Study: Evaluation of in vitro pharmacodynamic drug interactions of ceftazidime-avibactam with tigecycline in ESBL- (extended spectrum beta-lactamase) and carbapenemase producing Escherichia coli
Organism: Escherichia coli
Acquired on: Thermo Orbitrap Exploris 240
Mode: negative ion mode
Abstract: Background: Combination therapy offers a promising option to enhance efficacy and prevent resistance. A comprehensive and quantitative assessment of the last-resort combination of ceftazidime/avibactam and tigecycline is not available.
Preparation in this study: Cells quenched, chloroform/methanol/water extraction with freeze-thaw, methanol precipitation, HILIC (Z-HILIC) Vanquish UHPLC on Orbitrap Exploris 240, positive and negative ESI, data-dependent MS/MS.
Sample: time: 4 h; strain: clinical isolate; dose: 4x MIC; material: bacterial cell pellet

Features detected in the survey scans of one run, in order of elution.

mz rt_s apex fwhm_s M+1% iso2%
186.087 451 1.5e7 4 3 -
229.083 451 2.3e6 3 - -
61.988 452 4.5e6 4 - -
128.036 452 1.5e7 2 5 1
168.836 452 6.2e6 6 - -
128.035 454 1.5e7 3 5 1
61.988 454 4.7e6 2 - -
160.842 456 3.5e6 3 - -
130.889 457 2.5e6 6 - -
165.838 459 4.0e6 9 - -
156.044 459 2.7e6 6 4 32
170.833 460 1.5e7 7 5 -
168.836 460 9.3e6 4 - -
160.842 460 5.8e6 10 - -
162.839 460 5.6e6 23 1 28
60.017 460 2.6e6 11 2 -
209.949 461 4.8e6 5 12 13
182.930 462 8.5e6 6 13 45
155.911 463 6.3e6 9 13 82
60.017 464 2.3e6 3 - -
128.035 467 3.2e6 3 - -
61.988 469 4.0e6 3 - -
61.988 470 6.4e6 3 - -
117.019 471 6.6e6 3 - -
117.019 472 7.2e6 7 4 1
61.988 473 7.2e6 2 - -
61.988 475 7.0e6 11 - -
170.833 478 1.0e7 4 5 51
168.836 478 6.5e6 4 - -
155.911 478 5.8e6 3 13 85
163.841 478 2.9e6 6 - -
165.838 478 2.9e6 6 - -
60.017 478 2.4e6 8 - -
182.930 479 1.4e7 3 11 44
160.842 479 5.0e6 6 - -
162.839 479 4.8e6 7 - -
209.949 480 1.5e7 3 12 13
197.808 480 4.1e6 3 3 45
195.811 480 3.1e6 3 2 -
141.017 481 3.1e6 4 - -
60.017 483 2.6e6 2 - -
132.947 484 2.5e6 7 3 27
156.991 485 5.7e7 7 4 7
352.945 485 7.2e6 6 8 18
450.922 485 4.5e6 5 13 26
142.975 485 3.7e6 8 3 7
60.017 485 3.0e6 8 - -
141.017 488 3.7e6 7 - -
60.017 491 2.6e6 2 2 -
61.988 496 2.5e6 2 - -
60.017 496 2.5e6 2 - -
61.988 497 2.6e6 2 - -
60.017 499 2.5e6 6 - -
141.017 505 3.8e6 9 - -
61.988 505 3.3e6 6 - -
60.017 509 2.6e6 7 - -
141.017 513 3.3e6 15 - -
61.988 518 4.0e6 4 - -
61.988 520 4.3e6 6 - -
60.017 520 2.6e6 9 - -
170.833 523 2.4e6 11 - -
146.966 525 3.3e6 2 - -
141.017 527 1.2e8 2 - -
116.973 529 2.3e6 9 - -
209.004 530 2.5e6 14 - -
127.001 530 1.6e7 17 4 2
373.011 530 1.3e7 13 11 -
634.038 530 8.9e6 12 - -
455.014 530 8.8e6 14 14 4
143.021 530 3.1e6 16 - -
388.030 531 2.1e7 13 - -
797.041 531 1.1e7 11 23 7
537.017 531 6.8e6 13 17 -
879.044 531 4.7e6 10 26 6
224.023 531 4.0e6 14 - -
305.023 532 1.8e8 14 - -
469.029 532 1.4e8 13 13 3
715.038 532 2.9e7 11 - -
291.008 532 9.0e6 16 - -
619.019 532 4.1e6 13 20 6
141.014 532 3.3e6 14 - -
838.042 532 3.3e6 9 - -
701.022 532 2.7e6 13 - -
387.027 533 2.0e8 13 - -
551.032 533 9.1e7 13 14 3
223.020 533 5.9e7 15 - -
633.035 533 4.8e7 12 - -
61.226 533 3.7e6 11 - -
635.040 533 2.6e6 12 - -
306.027 534 1.5e7 14 19 -
716.041 534 6.2e6 11 - -
389.031 534 3.7e6 13 15 -
141.017 534 3.5e8 8 4 -
141.017 537 3.5e8 10 - -
141.021 539 2.7e6 9 - -
174.051 539 2.5e6 6 - -
60.017 540 3.8e6 20 - -
142.021 544 7.4e6 2 - -
204.068 549 5.7e6 10 3 1
122.065 550 3.8e6 7 - -
